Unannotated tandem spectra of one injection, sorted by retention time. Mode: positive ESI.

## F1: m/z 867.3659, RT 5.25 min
idx       Ion m/z   I (%)
=============================
1         299.1349  8.7
2         390.0414  4.5
3         437.1944  6.6
4         453.1678  100.0
5         453.3830  4.7
6         453.6594  5.0
7         454.0963  6.3
8         454.1694  42.3
9         455.0658  5.0
10        455.1665  17.9
11        489.2429  7.0
12        534.7989  8.9
13        565.2474  7.7
14        582.0075  7.1
15        653.9080  7.0
16        712.9443  9.0

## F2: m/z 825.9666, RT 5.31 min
idx       Ion m/z   I (%)
=============================
1         141.1049  15.6
2         181.0471  13.0
3         198.9539  11.2
4         227.9591  10.3
5         245.8933  15.6
6         263.9029  13.0
7         264.8898  14.9
8         266.8726  12.8
9         270.9334  9.7
10        295.8815  12.4
11        299.9256  8.4
12        437.1652  9.9
13        451.9184  16.4
14        467.9195  8.8
15        469.9180  37.9
16        679.9399  8.6
17        693.9603  19.2
18        825.9645  100.0

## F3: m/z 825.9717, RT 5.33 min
idx       Ion m/z   I (%)
=============================
1         260.9147  8.0
2         348.9587  11.7
3         360.9100  19.9
4         383.1894  9.0
5         450.9020  9.2
6         469.9448  11.7
7         491.0000  10.9
8         537.6747  6.1
9         556.9659  10.5
10        579.9248  5.8
11        579.9635  7.8
12        687.6802  6.8
13        695.9614  10.0
14        718.9589  10.0
15        762.8880  5.6
16        783.1169  7.8
17        823.0049  7.3
18        825.9672  100.0

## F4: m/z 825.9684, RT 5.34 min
idx       Ion m/z   I (%)
=============================
1         236.9653  4.8
2         266.8857  6.3
3         271.1321  7.2
4         272.9290  7.5
5         337.8948  9.3
6         357.9114  6.3
7         359.9348  5.9
8         407.0537  10.2
9         469.9097  4.8
10        490.2354  6.2
11        541.0284  5.0
12        552.4286  5.6
13        565.9596  5.0
14        579.9498  5.2
15        581.9266  14.3
16        821.5433  5.1
17        823.4103  5.1
18        825.9681  100.0

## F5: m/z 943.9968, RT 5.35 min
idx       Ion m/z   I (%)
=============================
1         174.8815  10.3
2         297.0910  6.6
3         376.1131  8.7
4         458.2654  10.1
5         557.0223  11.7
6         563.0586  9.6
7         680.7759  6.9
8         688.3741  8.9
9         700.8267  3.4
10        753.1461  11.0
11        823.9418  11.0
12        846.9297  8.7
13        887.0845  6.2
14        926.0233  18.3
15        943.9888  100.0

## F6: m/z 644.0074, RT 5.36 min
idx       Ion m/z   I (%)
=============================
1         217.0984  11.9
2         299.2506  3.8
3         317.2641  8.1
4         326.9566  8.7
5         337.2054  6.8
6         345.1942  9.8
7         352.8280  7.2
8         373.1988  4.7
9         389.7595  4.2
10        452.7973  3.8
11        466.1700  6.8
12        554.9594  12.5
13        604.3412  7.2
14        641.9767  5.3
15        644.0135  100.0

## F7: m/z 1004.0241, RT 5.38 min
idx       Ion m/z   I (%)
=============================
1         227.1295  12.2
2         248.1097  11.2
3         249.1050  13.5
4         298.0886  8.8
5         343.0121  10.3
6         411.1397  10.3
7         412.7941  9.8
8         451.2027  11.2
9         478.2113  13.2
10        490.0775  8.6
11        518.0267  8.8
12        519.5253  10.8
13        558.2865  11.5
14        635.9952  9.5
15        943.9885  100.0
16        944.9937  16.1
17        945.0410  14.9
18        1002.2969 8.6

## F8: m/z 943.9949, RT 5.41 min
idx       Ion m/z   I (%)
=============================
1         244.0938  11.5
2         511.0334  15.8
3         580.4950  3.4
4         582.5887  8.4
5         604.8304  6.8
6         613.7537  10.9
7         659.6104  12.4
8         662.9592  8.6
9         666.7980  5.2
10        900.1442  4.3
11        900.7430  5.9
12        905.0323  6.8
13        943.9896  100.0

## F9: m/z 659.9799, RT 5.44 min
idx       Ion m/z   I (%)
=============================
1         85.0293   42.4
2         243.0225  37.3
3         243.2421  28.0
4         292.1714  38.1
5         299.2506  62.7
6         317.2667  100.0
7         318.2771  60.2
8         321.8901  29.7
9         347.0669  37.3
10        391.8924  28.0
11        434.9211  37.3
12        457.2037  23.7
13        502.3125  41.5

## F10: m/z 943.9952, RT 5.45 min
idx       Ion m/z   I (%)
=============================
1         160.9315  3.7
2         526.0334  5.9
3         612.8317  6.9
4         753.3089  7.1
5         766.2733  7.3
6         819.0430  4.3
7         943.9968  100.0

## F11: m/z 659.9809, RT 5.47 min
idx       Ion m/z   I (%)
=============================
1         97.0682   39.7
2         207.1987  51.3
3         213.0998  38.5
4         317.2142  46.1
5         317.2559  65.4
6         391.8135  24.4
7         430.9563  44.9
8         501.3190  52.6
9         505.1992  59.0
10        510.1486  43.6
11        515.2426  100.0
12        527.1123  61.5
13        531.1995  41.0
14        584.9087  48.7
15        596.0204  28.2
16        618.9058  25.6

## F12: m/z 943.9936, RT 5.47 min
idx       Ion m/z   I (%)
=============================
1         281.8239  6.0
2         306.9041  12.7
3         346.9780  14.0
4         357.8839  13.3
5         382.1908  16.8
6         421.1038  16.8
7         593.4150  12.1
8         733.9085  7.9
9         785.7260  12.4
10        901.9977  4.4
11        907.1863  11.4
12        943.9861  100.0

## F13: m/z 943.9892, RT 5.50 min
idx       Ion m/z   I (%)
=============================
1         324.8562  73.8
2         337.0291  72.2
3         404.0434  100.0
4         412.0557  80.3
5         428.8985  90.2
6         487.0798  72.2
7         510.0155  52.5
8         561.1260  41.0
9         689.5466  37.7
10        819.8200  31.2
11        825.9168  54.1
12        839.9256  57.4
13        852.3772  41.0
14        884.0059  19.7
15        903.4236  47.5

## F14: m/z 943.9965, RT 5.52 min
idx       Ion m/z   I (%)
=============================
1         180.9533  9.9
2         327.2211  11.0
3         598.7120  4.0
4         603.7529  8.1
5         614.7248  2.9
6         683.2648  2.9
7         745.6498  8.1
8         779.0496  11.2
9         880.9772  4.0
10        882.9192  9.2
11        885.0706  7.4
12        888.8980  6.7
13        889.2026  6.7
14        923.0499  5.6
15        940.8765  12.6
16        944.0003  100.0

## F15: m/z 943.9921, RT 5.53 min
idx       Ion m/z   I (%)
=============================
1         159.0926  8.6
2         174.8820  6.5
3         243.0302  6.7
4         373.0028  8.2
5         376.9929  8.0
6         453.1091  9.3
7         483.8594  7.6
8         532.2080  6.8
9         549.2045  9.5
10        580.9412  6.5
11        607.0004  7.0
12        612.9812  4.6
13        642.9837  5.1
14        718.0072  7.8
15        854.7317  6.5
16        865.0297  7.0
17        939.9351  11.8
18        943.9953  100.0

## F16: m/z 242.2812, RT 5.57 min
idx       Ion m/z   I (%)
=============================
1         97.0985   4.0
2         143.8340  5.9
3         220.2010  15.8
4         223.0580  16.2
5         225.1877  11.9
6         242.2819  100.0

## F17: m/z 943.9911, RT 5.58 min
idx       Ion m/z   I (%)
=============================
1         155.0716  15.4
2         187.1326  8.7
3         299.2341  9.4
4         299.2692  14.3
5         300.2687  12.1
6         339.2660  9.2
7         423.1870  12.3
8         435.2617  7.2
9         453.2614  15.0
10        471.2531  9.2
11        472.2747  9.6
12        474.2204  7.8
13        576.9993  11.2
14        631.2740  8.1
15        887.5059  10.5
16        897.0621  7.4
17        941.2223  9.6
18        943.9867  100.0

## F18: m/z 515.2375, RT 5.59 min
idx       Ion m/z   I (%)
=============================
1         138.0647  4.8
2         198.9659  27.5
3         245.1189  11.4
4         247.0750  12.9
5         251.1085  7.0
6         358.8220  6.2
7         362.2292  7.6
8         366.1471  6.6
9         423.1883  40.6
10        441.2021  10.4
11        471.2675  7.4
12        515.2321  100.0

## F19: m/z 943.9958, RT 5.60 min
idx       Ion m/z   I (%)
=============================
1         155.0069  7.9
2         248.0807  12.7
3         250.0634  5.2
4         298.0096  5.6
5         299.2563  100.0
6         300.2575  15.2
7         379.2300  11.3
8         385.8022  11.3
9         435.2542  10.2
10        453.2652  27.2
11        471.2898  21.7
12        567.9188  8.3
13        637.9585  6.7
14        704.1429  6.7
15        730.7366  8.3
16        735.1082  6.0
17        753.0499  6.5
18        943.9958  37.2

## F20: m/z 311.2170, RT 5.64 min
idx       Ion m/z   I (%)
=============================
1         183.1710  8.5
2         197.0985  12.5
3         225.0027  7.5
4         278.8660  8.9
5         293.1918  8.9
6         309.2019  14.2
7         311.2176  100.0

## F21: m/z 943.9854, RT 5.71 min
idx       Ion m/z   I (%)
=============================
1         213.1110  18.4
2         285.0630  7.5
3         289.9393  19.3
4         301.9295  16.6
5         404.8813  14.5
6         484.7995  11.7
7         639.0230  9.3
8         652.6507  7.8
9         792.3914  12.3
10        833.0593  9.0
11        901.0590  9.0
12        943.9963  100.0

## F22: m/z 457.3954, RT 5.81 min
idx       Ion m/z   I (%)
=============================
1         116.0695  13.7
2         117.0750  6.6
3         158.0776  4.1
4         179.1452  4.1
5         212.2265  3.7
6         313.2748  4.1
7         340.2312  4.9
8         371.1576  4.4
9         380.3174  5.1
10        398.3418  6.0
11        401.1838  4.0
12        408.9656  6.4
13        438.3655  5.5
14        455.2980  6.7
15        457.3960  100.0

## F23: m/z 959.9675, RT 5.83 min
idx       Ion m/z   I (%)
=============================
1         150.0643  15.4
2         199.0770  11.4
3         256.9701  11.7
4         289.0955  17.7
5         360.9333  10.9
6         402.9348  13.1
7         404.1553  9.1
8         424.9908  15.7
9         552.5016  10.3
10        557.9302  15.4
11        570.7345  10.9
12        633.2286  12.6
13        746.8282  9.1
14        789.9922  14.0
15        882.0395  10.9
16        957.8902  20.0
17        957.9924  33.7
18        959.9683  100.0

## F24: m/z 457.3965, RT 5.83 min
idx       Ion m/z   I (%)
=============================
1         116.0658  4.0
2         158.0776  22.3
3         261.1294  12.7
4         265.2066  14.3
5         270.2057  13.3
6         278.2974  17.7
7         280.9374  8.0
8         286.1693  3.7
9         351.1202  15.0
10        356.8537  12.0
11        398.1739  24.7
12        398.3117  24.7
13        457.4006  100.0

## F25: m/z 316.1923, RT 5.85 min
idx       Ion m/z   I (%)
=============================
1         93.0689   12.5
2         97.0978   9.9
3         109.1023  15.9
4         113.9499  8.8
5         117.0491  10.6
6         135.1208  13.6
7         177.1621  2.8
8         178.0349  10.3
9         185.0134  8.0
10        195.1433  8.0
11        195.1702  37.7
12        195.8995  6.0
13        234.9729  6.0
14        277.2151  9.5
15        314.1643  6.2
16        316.1921  100.0

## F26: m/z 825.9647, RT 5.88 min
idx       Ion m/z   I (%)
=============================
1         176.0317  10.5
2         201.1185  9.1
3         243.9088  9.7
4         247.8937  10.9
5         263.9141  13.6
6         271.1469  9.1
7         302.1573  10.9
8         339.0375  9.7
9         342.1965  11.4
10        347.1417  9.5
11        357.1638  9.9
12        469.9108  11.2
13        512.3149  9.5
14        581.9404  13.8
15        695.8944  9.7
16        787.8331  10.1
17        789.0374  10.1
18        825.9651  100.0

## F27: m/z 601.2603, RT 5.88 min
idx       Ion m/z   I (%)
=============================
1         84.0400   14.1
2         242.0173  13.7
3         256.1647  4.8
4         286.1361  6.4
5         288.1234  10.6
6         309.1382  7.5
7         317.1041  12.5
8         328.8396  5.4
9         337.1952  8.1
10        339.2183  9.6
11        359.2014  6.4
12        361.2737  7.5
13        443.2688  6.7
14        448.9592  9.4
15        537.3621  7.1
16        545.9315  7.1
17        595.2380  6.9
18        601.2573  100.0

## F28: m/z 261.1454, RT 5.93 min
idx       Ion m/z   I (%)
=============================
1         123.1174  9.2
2         138.1004  5.1
3         143.9983  5.5
4         169.0767  6.2
5         225.1492  7.0
6         234.8927  4.8
7         239.9727  4.9
8         261.1445  100.0

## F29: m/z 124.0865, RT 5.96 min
idx       Ion m/z   I (%)
=============================
1         123.0803  12.1
2         123.0954  14.1
3         124.0897  100.0

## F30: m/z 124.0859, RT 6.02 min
idx       Ion m/z   I (%)
=============================
1         108.0440  13.0
2         124.0864  100.0

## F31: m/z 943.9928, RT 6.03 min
idx       Ion m/z   I (%)
=============================
1         189.0930  5.4
2         246.9138  7.2
3         523.4528  5.9
4         573.0367  10.6
5         644.0379  5.7
6         656.9910  8.0
7         672.8072  5.2
8         703.3694  4.1
9         728.7486  6.7
10        729.3533  7.9
11        791.9484  5.2
12        811.2105  4.9
13        862.0104  6.5
14        882.2812  3.6
15        901.4209  7.5
16        943.9907  100.0

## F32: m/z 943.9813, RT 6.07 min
idx       Ion m/z   I (%)
=============================
1         205.1033  22.7
2         272.8400  12.4
3         287.0585  18.2
4         319.2155  12.8
5         326.0940  18.6
6         337.2084  10.3
7         384.8769  4.5
8         398.9225  6.6
9         405.3607  16.1
10        449.8821  18.2
11        509.2203  15.7
12        534.7332  5.4
13        548.1320  14.1
14        584.1307  14.5
15        673.0475  18.2
16        786.0036  17.4
17        915.5960  13.6
18        943.9900  100.0

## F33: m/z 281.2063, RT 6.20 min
idx       Ion m/z   I (%)
=============================
1         91.0489   21.2
2         123.1135  9.9
3         134.1051  9.2
4         157.1180  29.4
5         167.1163  17.8
6         171.1183  15.4
7         196.8579  4.5
8         199.1716  20.5
9         221.1413  9.9
10        241.1127  14.4
11        259.1125  14.7
12        264.2503  9.2
13        281.2097  100.0

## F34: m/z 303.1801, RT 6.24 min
idx       Ion m/z   I (%)
=============================
1         137.0031  10.9
2         153.0074  5.1
3         158.1795  9.4
4         171.0131  16.9
5         221.1032  7.8
6         237.0975  15.8
7         241.1858  4.5
8         255.1642  5.8
9         285.2204  8.3
10        301.2082  4.8
11        303.1762  100.0

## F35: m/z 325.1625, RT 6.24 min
idx       Ion m/z   I (%)
=============================
1         95.0845   26.8
2         101.0592  14.0
3         123.0451  21.7
4         171.0187  32.3
5         222.1062  20.0
6         230.8656  14.5
7         247.2452  11.1
8         266.8510  28.9
9         267.2473  30.2
10        303.1805  63.4
11        304.1693  14.9
12        307.1902  18.3
13        325.1590  100.0

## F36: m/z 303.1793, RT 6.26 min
idx       Ion m/z   I (%)
=============================
1         121.0119  10.4
2         155.0128  7.3
3         156.0167  8.4
4         173.0112  10.0
5         175.0271  9.1
6         204.0874  7.3
7         208.8237  3.1
8         215.1414  13.3
9         219.0888  8.2
10        221.1006  9.6
11        222.1004  11.1
12        225.1455  6.7
13        237.0954  17.3
14        257.2235  6.9
15        263.0892  8.5
16        301.2084  9.3
17        303.1759  100.0

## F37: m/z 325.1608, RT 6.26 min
idx       Ion m/z   I (%)
=============================
1         96.9217   22.9
2         103.0400  27.4
3         155.0165  26.9
4         165.0531  27.9
5         171.0176  27.9
6         197.0703  25.9
7         204.2335  5.5
8         221.1077  18.4
9         237.0900  38.8
10        267.0915  17.4
11        268.1268  28.4
12        303.1793  70.2
13        304.1692  14.9
14        325.1621  100.0

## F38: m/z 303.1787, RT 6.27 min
idx       Ion m/z   I (%)
=============================
1         97.0686   23.3
2         121.0071  14.6
3         131.0849  22.2
4         175.1438  31.2
5         237.1008  13.9
6         243.1364  25.0
7         274.8330  13.5
8         285.1816  22.6
9         301.1396  53.8
10        303.1789  100.0

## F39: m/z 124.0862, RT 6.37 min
idx       Ion m/z   I (%)
=============================
1         124.0389  9.6
2         124.0848  100.0
3         124.4973  6.1
4         124.5397  3.3

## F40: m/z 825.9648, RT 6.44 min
idx       Ion m/z   I (%)
=============================
1         237.9713  7.9
2         245.9357  12.6
3         274.9633  12.1
4         292.8851  8.1
5         339.8973  13.0
6         353.9455  8.1
7         470.0003  11.6
8         484.1800  12.3
9         553.9238  8.9
10        581.9172  21.4
11        581.9811  8.6
12        663.9399  8.1
13        690.3861  8.6
14        695.9518  13.5
15        767.4816  9.1
16        810.4467  9.1
17        823.0071  9.6
18        825.9639  100.0

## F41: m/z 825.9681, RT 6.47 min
idx       Ion m/z   I (%)
=============================
1         155.1129  22.5
2         198.9683  27.9
3         234.0376  16.7
4         244.1261  14.5
5         249.9257  18.8
6         252.9220  17.0
7         263.9108  32.3
8         277.0127  18.5
9         288.0925  25.0
10        366.9943  17.7
11        416.9015  13.4
12        469.9043  14.9
13        581.8881  14.5
14        583.9413  18.5
15        622.9749  27.9
16        693.9606  15.9
17        822.0247  24.3
18        825.9652  100.0

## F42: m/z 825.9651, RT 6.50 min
idx       Ion m/z   I (%)
=============================
1         228.9094  17.7
2         229.9102  19.3
3         248.8889  18.9
4         254.9311  17.7
5         327.2971  19.7
6         329.9512  17.7
7         364.9394  30.9
8         374.7925  26.9
9         407.9065  26.1
10        449.9211  19.7
11        467.9193  20.1
12        490.9492  18.1
13        581.9335  35.4
14        583.9347  33.3
15        693.9486  47.8
16        695.9253  17.3
17        824.0154  15.3
18        825.9730  100.0

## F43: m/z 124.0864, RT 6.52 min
idx       Ion m/z   I (%)
=============================
1         107.0629  24.6
2         124.0874  100.0

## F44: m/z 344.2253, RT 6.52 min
idx       Ion m/z   I (%)
=============================
1         98.1049   7.7
2         101.0562  7.3
3         107.0710  6.3
4         122.0297  7.2
5         125.1242  8.5
6         167.1381  5.2
7         205.1928  17.4
8         220.8867  6.9
9         223.2063  45.9
10        224.0578  4.5
11        236.0761  5.6
12        259.1277  6.1
13        301.3431  3.9
14        317.2397  4.1
15        322.9751  7.4
16        326.2068  6.1
17        342.1525  5.2
18        344.2228  100.0

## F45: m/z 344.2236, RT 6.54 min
idx       Ion m/z   I (%)
=============================
1         76.0177   9.9
2         95.0838   10.5
3         111.1164  18.0
4         140.1565  5.1
5         205.1686  6.1
6         205.1922  12.9
7         205.2065  13.2
8         223.2054  31.2
9         224.2052  15.0
10        344.2233  100.0

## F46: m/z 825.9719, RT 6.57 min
idx       Ion m/z   I (%)
=============================
1         236.9541  10.3
2         245.8834  14.1
3         256.0941  9.7
4         337.9028  14.5
5         357.9144  10.1
6         358.8763  7.6
7         449.9142  7.6
8         495.1922  9.9
9         542.1979  8.0
10        551.5038  9.2
11        559.9567  8.4
12        563.9061  7.4
13        577.9537  9.2
14        643.9889  7.4
15        693.9339  8.6
16        733.3384  10.1
17        821.9359  7.8
18        825.9605  100.0

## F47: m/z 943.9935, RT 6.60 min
idx       Ion m/z   I (%)
=============================
1         97.0074   6.9
2         129.1038  14.9
3         133.1697  4.8
4         295.9151  6.5
5         309.0307  3.6
6         343.2103  13.0
7         398.9013  5.0
8         493.2543  5.3
9         635.7091  6.3
10        644.0170  4.6
11        806.8231  8.2
12        911.3779  4.4
13        943.9927  100.0

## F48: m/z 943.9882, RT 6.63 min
idx       Ion m/z   I (%)
=============================
1         222.9077  23.5
2         296.9468  48.2
3         306.8228  42.3
4         316.1419  45.9
5         426.0176  58.8
6         439.2527  21.2
7         452.9827  100.0
8         459.1440  22.3
9         471.2766  37.6
10        490.0640  44.7
11        530.9387  42.3
12        852.0330  32.9

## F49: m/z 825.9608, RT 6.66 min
idx       Ion m/z   I (%)
=============================
1         176.9991  65.6
2         202.1237  74.6
3         245.8895  100.0
4         265.8924  73.1
5         320.9154  73.1
6         342.9045  58.2
7         357.8992  68.6
8         359.9264  58.2
9         431.9477  58.2
10        471.9438  73.1
11        559.9298  100.0
12        605.1577  49.2
13        677.9542  59.7
14        694.9246  41.8
15        694.9630  56.7
16        695.9602  70.1
17        803.0861  41.8
18        824.4359  53.7

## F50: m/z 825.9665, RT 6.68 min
idx       Ion m/z   I (%)
=============================
1         107.9650  14.8
2         191.9347  10.5
3         196.8578  10.8
4         216.9571  19.6
5         225.0922  12.6
6         242.9214  20.2
7         264.8849  10.8
8         421.9236  14.5
9         428.2075  11.4
10        454.1413  11.4
11        467.9231  13.0
12        581.9427  16.3
13        583.9216  13.5
14        613.4255  14.5
15        638.4550  18.4
16        693.9267  15.7
17        824.2783  15.1
18        825.9653  100.0

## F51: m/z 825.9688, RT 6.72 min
idx       Ion m/z   I (%)
=============================
1         245.9473  9.7
2         248.8580  10.2
3         263.1130  12.0
4         274.9399  14.0
5         393.2817  9.4
6         414.0992  12.5
7         437.2002  9.7
8         449.9594  10.7
9         506.9460  11.7
10        553.4323  8.6
11        559.9286  9.7
12        561.9452  7.9
13        582.9309  6.9
14        675.9889  6.9
15        677.9829  8.1
16        740.7800  12.5
17        822.0482  11.7
18        825.9637  100.0

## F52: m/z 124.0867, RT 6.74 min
idx       Ion m/z   I (%)
=============================
1         123.0888  18.3
2         124.0871  100.0

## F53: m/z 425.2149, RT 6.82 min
idx       Ion m/z   I (%)
=============================
1         137.1497  4.6
2         198.8600  9.2
3         313.2895  9.7
4         366.8171  13.5
5         385.0616  3.6
6         407.2512  14.3
7         423.3157  8.4
8         425.2193  100.0

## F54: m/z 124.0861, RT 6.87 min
idx       Ion m/z   I (%)
=============================
1         123.0845  6.4
2         123.9647  12.8
3         124.0865  100.0

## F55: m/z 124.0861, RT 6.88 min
idx       Ion m/z   I (%)
=============================
1         123.0791  13.2
2         124.0347  12.2
3         124.0596  10.3
4         124.0859  100.0

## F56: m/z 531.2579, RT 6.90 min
idx       Ion m/z   I (%)
=============================
1         263.0414  8.2
2         339.1248  9.5
3         375.1672  6.5
4         376.1166  10.3
5         432.2240  8.9
6         453.9405  6.5
7         487.2674  6.1
8         487.3060  3.8
9         488.2807  6.5
10        489.1606  6.1
11        507.9393  7.4
12        509.2577  10.3
13        529.1783  5.7
14        531.2623  100.0

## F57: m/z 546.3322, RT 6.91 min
idx       Ion m/z   I (%)
=============================
1         119.0853  8.4
2         250.9083  10.5
3         263.0497  26.2
4         265.9077  4.4
5         319.1206  6.3
6         375.1702  68.2
7         376.1763  24.1
8         377.1836  5.6
9         431.1778  6.7
10        431.2333  47.3
11        432.2397  7.1
12        487.2948  100.0
13        487.3621  11.9
14        488.2930  35.6
15        489.3170  7.7
16        502.1893  7.3
17        509.2898  15.9
18        526.7940  8.4

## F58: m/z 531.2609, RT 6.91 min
idx       Ion m/z   I (%)
=============================
1         137.1393  6.7
2         205.0085  3.9
3         218.9560  6.3
4         311.2903  6.1
5         313.0928  4.0
6         319.1091  4.6
7         327.2219  3.2
8         354.7865  4.0
9         357.2101  5.6
10        375.1655  17.5
11        469.1388  3.8
12        515.2332  4.4
13        531.2592  100.0

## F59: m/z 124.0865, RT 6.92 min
idx       Ion m/z   I (%)
=============================
1         116.9641  13.2
2         124.0881  100.0

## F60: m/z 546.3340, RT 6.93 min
idx       Ion m/z   I (%)
=============================
1         115.9583  14.9
2         119.0868  17.9
3         263.0094  15.7
4         263.0435  39.0
5         264.0452  14.1
6         265.0543  15.7
7         319.1085  34.4
8         320.1052  24.9
9         375.1749  56.9
10        376.1796  22.5
11        413.3109  13.0
12        431.2312  19.0
13        432.2217  14.4
14        433.2523  18.4
15        487.2939  100.0
16        488.3109  36.0
17        509.2991  12.5
18        546.3382  12.2

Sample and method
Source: Staphylococcus aureus
Instrument: maXis
This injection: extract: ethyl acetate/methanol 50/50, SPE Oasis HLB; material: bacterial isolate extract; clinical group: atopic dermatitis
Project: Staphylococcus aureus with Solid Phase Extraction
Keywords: metabolomics, LC-MS
